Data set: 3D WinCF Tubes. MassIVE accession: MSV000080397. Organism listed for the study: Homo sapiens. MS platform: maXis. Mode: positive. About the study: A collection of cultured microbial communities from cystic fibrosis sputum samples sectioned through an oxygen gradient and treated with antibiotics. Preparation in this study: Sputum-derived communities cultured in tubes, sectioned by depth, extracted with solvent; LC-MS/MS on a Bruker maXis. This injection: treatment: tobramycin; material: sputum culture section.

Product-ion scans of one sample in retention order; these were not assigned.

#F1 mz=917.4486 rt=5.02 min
141.028 | 97
188.114 | 79
369.187 | 82
549.195 | 96
553.555 | 100
565.970 | 73
687.070 | 76
842.531 | 80
857.891 | 69
915.592 | 93

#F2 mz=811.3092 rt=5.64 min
162.050 | 5
184.070 | 9
409.172 | 9
416.455 | 6
425.135 | 100
425.216 | 7
426.137 | 27
427.138 | 10
427.201 | 5
428.145 | 6

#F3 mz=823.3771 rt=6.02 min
135.834 | 15
149.935 | 14
437.191 | 100
437.252 | 16
438.202 | 16
439.190 | 13
535.061 | 14
539.840 | 14
555.104 | 12
759.076 | 13

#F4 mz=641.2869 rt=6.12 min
119.086 | 21
233.078 | 39
300.114 | 27
301.115 | 28
367.149 | 100
367.650 | 60
434.183 | 18
434.690 | 41
435.183 | 27
437.192 | 32

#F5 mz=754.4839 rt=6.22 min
129.094 | 11
338.170 | 12
436.723 | 11
437.193 | 100
438.197 | 49
439.091 | 13
453.163 | 10
467.932 | 11
584.045 | 11
659.971 | 9

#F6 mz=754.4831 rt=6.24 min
121.107 | 6
140.074 | 6
184.072 | 11
326.954 | 6
437.191 | 100
438.194 | 28
462.906 | 6
620.106 | 6
628.051 | 6
628.784 | 6

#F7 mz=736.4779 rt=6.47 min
96.923 | 10
184.072 | 33
437.193 | 100
438.203 | 26
439.199 | 25
440.196 | 10
467.817 | 11
485.191 | 10
527.186 | 10
595.104 | 10

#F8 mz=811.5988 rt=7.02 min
73.924 | 13
168.028 | 12
184.071 | 100
195.009 | 12
284.090 | 11
303.942 | 12
351.942 | 12
472.156 | 13
531.823 | 14
547.175 | 11

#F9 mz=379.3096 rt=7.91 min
98.983 | 13
103.062 | 17
182.085 | 25
184.074 | 15
195.095 | 16
196.093 | 14
218.192 | 14
220.025 | 13
366.145 | 14
379.311 | 100

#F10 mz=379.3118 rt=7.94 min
101.058 | 7
112.040 | 8
124.997 | 13
167.005 | 7
177.073 | 7
182.084 | 37
189.157 | 8
294.312 | 8
296.191 | 8
379.312 | 100

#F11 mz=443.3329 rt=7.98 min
132.937 | 10
144.092 | 10
148.122 | 11
151.149 | 12
156.054 | 9
187.028 | 10
304.119 | 12
304.802 | 11
373.323 | 11
443.332 | 100

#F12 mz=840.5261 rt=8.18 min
111.045 | 14
184.073 | 100
205.227 | 14
264.271 | 14
341.309 | 22
510.145 | 15
577.518 | 20
579.619 | 13
782.547 | 21
783.558 | 15

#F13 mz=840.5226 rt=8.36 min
108.053 | 11
146.985 | 20
184.073 | 100
204.086 | 12
537.427 | 11
577.520 | 15
599.505 | 10
782.571 | 20
783.569 | 20
838.621 | 15

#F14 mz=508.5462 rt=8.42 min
151.010 | 19
176.061 | 12
251.182 | 13
283.173 | 12
284.292 | 20
284.322 | 15
298.210 | 12
310.300 | 11
318.267 | 11
508.542 | 100

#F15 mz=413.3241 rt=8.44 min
86.094 | 13
105.068 | 13
107.078 | 14
184.066 | 13
264.266 | 14
298.273 | 12
328.268 | 18
411.300 | 13
411.340 | 14
413.321 | 100

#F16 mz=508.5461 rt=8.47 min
95.086 | 15
97.103 | 17
105.072 | 14
120.011 | 13
141.104 | 14
249.208 | 14
256.259 | 15
327.347 | 16
369.341 | 13
508.545 | 100

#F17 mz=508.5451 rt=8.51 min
89.063 | 13
135.031 | 10
201.077 | 14
256.261 | 14
269.132 | 11
280.114 | 10
282.845 | 13
284.301 | 13
373.186 | 12
508.547 | 100

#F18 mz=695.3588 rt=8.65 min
184.071 | 45
185.079 | 22
477.332 | 15
525.190 | 14
581.244 | 98
582.245 | 43
637.305 | 44
638.304 | 19
659.290 | 100
663.644 | 23

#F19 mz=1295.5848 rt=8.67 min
637.305 | 36
638.311 | 22
654.325 | 9
659.289 | 100
660.285 | 37
661.291 | 10
701.334 | 7
761.591 | 6
782.553 | 6
1295.577 | 12

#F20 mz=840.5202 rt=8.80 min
146.982 | 17
184.074 | 100
185.081 | 21
207.993 | 20
578.541 | 22
579.533 | 17
782.565 | 45
783.571 | 23
785.595 | 19
838.609 | 18

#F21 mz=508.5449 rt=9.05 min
93.927 | 5
116.108 | 8
256.264 | 12
257.267 | 6
349.987 | 5
423.675 | 5
429.324 | 5
430.338 | 6
505.653 | 5
508.545 | 100

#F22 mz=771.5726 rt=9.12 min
184.073 | 100
445.177 | 11
627.519 | 19
629.554 | 11
631.568 | 15
633.571 | 16
634.495 | 10
754.541 | 10
760.579 | 10
762.594 | 18

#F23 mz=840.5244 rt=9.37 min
177.113 | 13
184.074 | 100
185.076 | 12
577.513 | 13
579.533 | 19
656.570 | 12
782.565 | 37
783.573 | 12
784.581 | 13
838.628 | 14

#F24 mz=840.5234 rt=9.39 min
184.074 | 100
232.135 | 9
261.089 | 8
264.271 | 12
519.804 | 9
577.513 | 12
724.514 | 9
777.597 | 8
782.568 | 21
783.572 | 9

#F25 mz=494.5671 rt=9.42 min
95.045 | 12
116.059 | 16
123.117 | 12
125.086 | 14
132.139 | 13
284.242 | 13
323.334 | 12
352.181 | 12
434.393 | 12
494.568 | 100

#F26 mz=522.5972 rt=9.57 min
83.087 | 3
96.085 | 3
115.080 | 3
174.155 | 3
184.073 | 5
225.028 | 3
271.311 | 3
314.280 | 3
474.514 | 3
522.597 | 100

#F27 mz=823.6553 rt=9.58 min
109.100 | 10
119.083 | 9
125.001 | 9
184.075 | 54
423.324 | 100
423.385 | 14
424.326 | 40
441.328 | 19
547.464 | 11
697.475 | 15

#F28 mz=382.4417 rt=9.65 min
91.055 | 11
98.057 | 12
113.057 | 12
160.093 | 12
243.287 | 14
264.264 | 13
336.268 | 12
364.348 | 11
379.971 | 13
382.439 | 100

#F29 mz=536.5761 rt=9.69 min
84.084 | 10
147.115 | 11
266.283 | 10
281.340 | 12
282.279 | 15
284.293 | 15
299.296 | 13
309.268 | 10
405.191 | 10
536.575 | 100

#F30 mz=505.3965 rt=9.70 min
113.095 | 40
158.160 | 42
181.053 | 44
256.260 | 65
284.301 | 100
284.342 | 45
333.293 | 40
468.372 | 52
503.532 | 62
505.399 | 50

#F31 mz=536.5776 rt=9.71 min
166.094 | 7
186.051 | 7
196.071 | 8
264.272 | 8
271.315 | 8
282.279 | 23
284.291 | 7
312.102 | 9
533.377 | 10
536.576 | 100

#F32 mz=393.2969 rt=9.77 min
120.081 | 17
121.029 | 30
144.138 | 13
149.024 | 100
150.028 | 18
166.096 | 14
184.075 | 22
237.113 | 15
264.273 | 17
336.322 | 15

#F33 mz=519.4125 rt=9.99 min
105.084 | 33
123.092 | 27
205.045 | 23
206.108 | 25
268.330 | 28
271.320 | 25
357.254 | 24
420.347 | 24
477.374 | 36
519.413 | 100

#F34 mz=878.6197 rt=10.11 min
184.074 | 26
264.270 | 32
268.008 | 29
303.980 | 22
305.982 | 31
518.492 | 29
519.490 | 26
520.512 | 25
536.503 | 100
537.507 | 23

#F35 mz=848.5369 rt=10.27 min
86.094 | 44
146.983 | 74
184.073 | 100
598.478 | 35
599.513 | 35
723.505 | 54
780.546 | 48
781.555 | 40
782.562 | 81
790.565 | 37

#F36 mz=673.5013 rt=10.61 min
119.086 | 14
172.020 | 13
281.289 | 13
390.229 | 13
519.423 | 13
561.289 | 13
670.466 | 14
671.488 | 33
671.600 | 16
673.501 | 100

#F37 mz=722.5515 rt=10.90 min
86.100 | 16
147.016 | 16
184.073 | 44
267.263 | 16
421.946 | 16
542.496 | 57
543.495 | 21
666.483 | 35
720.567 | 20
722.554 | 100

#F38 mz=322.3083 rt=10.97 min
97.054 | 16
110.059 | 25
111.067 | 11
120.078 | 9
124.080 | 9
167.132 | 13
201.036 | 9
221.114 | 9
222.182 | 9
322.309 | 100

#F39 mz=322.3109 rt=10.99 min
97.052 | 5
110.060 | 17
124.074 | 8
124.089 | 6
136.075 | 5
141.099 | 6
233.829 | 5
264.237 | 5
320.172 | 6
322.309 | 100

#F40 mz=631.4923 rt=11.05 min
89.056 | 11
246.058 | 12
256.768 | 11
289.179 | 12
317.244 | 12
348.264 | 13
543.491 | 11
629.478 | 28
629.560 | 12
631.489 | 100

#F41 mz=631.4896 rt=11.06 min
85.105 | 16
111.079 | 14
125.070 | 14
264.271 | 15
429.345 | 15
585.565 | 15
591.521 | 14
628.529 | 14
629.473 | 53
631.484 | 100

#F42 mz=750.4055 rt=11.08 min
75.048 | 14
133.109 | 14
184.073 | 26
199.150 | 15
264.272 | 14
407.306 | 14
615.494 | 16
709.381 | 100
710.385 | 48
711.384 | 27

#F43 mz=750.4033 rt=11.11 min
132.985 | 17
184.075 | 23
265.141 | 17
606.549 | 28
709.377 | 100
710.386 | 28
711.384 | 81
712.385 | 23
713.378 | 38
748.495 | 18

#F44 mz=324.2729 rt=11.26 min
95.081 | 9
99.014 | 11
101.012 | 11
112.023 | 17
119.066 | 9
160.091 | 10
186.222 | 10
224.161 | 11
273.001 | 10
324.271 | 100

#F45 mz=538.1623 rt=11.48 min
239.097 | 28
281.051 | 41
282.277 | 35
299.062 | 69
300.057 | 35
344.969 | 23
415.031 | 30
416.034 | 26
536.578 | 59
536.612 | 100

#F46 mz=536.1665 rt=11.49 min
262.256 | 46
281.054 | 41
282.276 | 25
299.061 | 100
299.304 | 27
300.062 | 33
359.033 | 32
415.038 | 43
416.038 | 25
503.117 | 30

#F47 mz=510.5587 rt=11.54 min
87.974 | 12
215.190 | 10
264.268 | 12
286.320 | 12
308.328 | 10
469.381 | 11
492.557 | 13
508.544 | 100
508.576 | 44
510.556 | 73

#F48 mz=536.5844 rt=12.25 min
147.014 | 43
162.054 | 41
162.999 | 100
266.297 | 38
268.292 | 46
270.315 | 49
281.297 | 39
282.281 | 73
299.309 | 39
393.182 | 37

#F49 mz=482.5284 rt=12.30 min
162.046 | 13
184.892 | 14
254.285 | 31
255.285 | 20
257.801 | 14
259.284 | 17
464.518 | 28
465.528 | 30
480.546 | 92
482.531 | 100

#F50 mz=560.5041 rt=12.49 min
123.093 | 12
157.107 | 11
162.051 | 14
216.148 | 13
216.924 | 11
226.950 | 19
289.160 | 11
507.942 | 11
558.573 | 15
560.508 | 100

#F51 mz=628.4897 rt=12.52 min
90.978 | 6
95.082 | 6
233.025 | 6
313.274 | 11
559.545 | 6
560.501 | 100
560.583 | 8
560.626 | 6
561.505 | 32
562.511 | 20

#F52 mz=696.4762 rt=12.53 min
159.970 | 7
161.106 | 5
201.116 | 5
313.291 | 6
369.360 | 5
560.501 | 100
561.503 | 24
562.504 | 8
693.637 | 5
694.629 | 11

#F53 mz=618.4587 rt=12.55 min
87.043 | 13
101.076 | 15
106.949 | 12
223.132 | 12
305.056 | 14
309.271 | 13
560.503 | 100
561.507 | 30
615.546 | 17
616.582 | 16

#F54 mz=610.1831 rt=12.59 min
221.084 | 26
239.093 | 38
281.051 | 23
285.009 | 24
299.063 | 26
355.069 | 100
356.070 | 30
357.064 | 31
400.984 | 25
415.032 | 25

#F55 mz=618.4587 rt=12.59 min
135.117 | 14
175.008 | 14
176.064 | 12
182.897 | 14
560.502 | 100
560.583 | 20
561.421 | 13
561.502 | 31
562.509 | 17
615.607 | 19

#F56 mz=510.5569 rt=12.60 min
252.268 | 14
254.283 | 13
264.267 | 100
265.269 | 20
282.276 | 21
282.308 | 36
464.520 | 14
493.549 | 19
508.578 | 69
510.559 | 43

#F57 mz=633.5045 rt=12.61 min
101.064 | 17
110.058 | 18
134.090 | 19
226.949 | 25
282.283 | 18
342.095 | 17
350.347 | 17
561.496 | 25
562.503 | 17
633.503 | 100

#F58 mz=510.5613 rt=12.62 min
254.277 | 27
255.288 | 14
256.290 | 15
270.311 | 24
282.312 | 26
286.310 | 31
327.023 | 14
344.041 | 15
508.580 | 100
510.558 | 57

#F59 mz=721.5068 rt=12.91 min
46.926 | 14
213.000 | 14
405.223 | 15
542.490 | 14
551.323 | 20
576.508 | 17
605.553 | 14
607.417 | 14
659.614 | 19
685.434 | 100

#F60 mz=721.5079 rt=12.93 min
139.090 | 7
184.075 | 19
381.981 | 8
576.512 | 7
603.538 | 6
607.387 | 12
663.458 | 10
664.452 | 9
685.436 | 100
686.443 | 10

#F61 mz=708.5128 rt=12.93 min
495.265 | 48
496.270 | 17
551.332 | 100
552.335 | 27
607.393 | 94
608.398 | 34
609.397 | 14
663.459 | 67
664.457 | 35
665.458 | 9
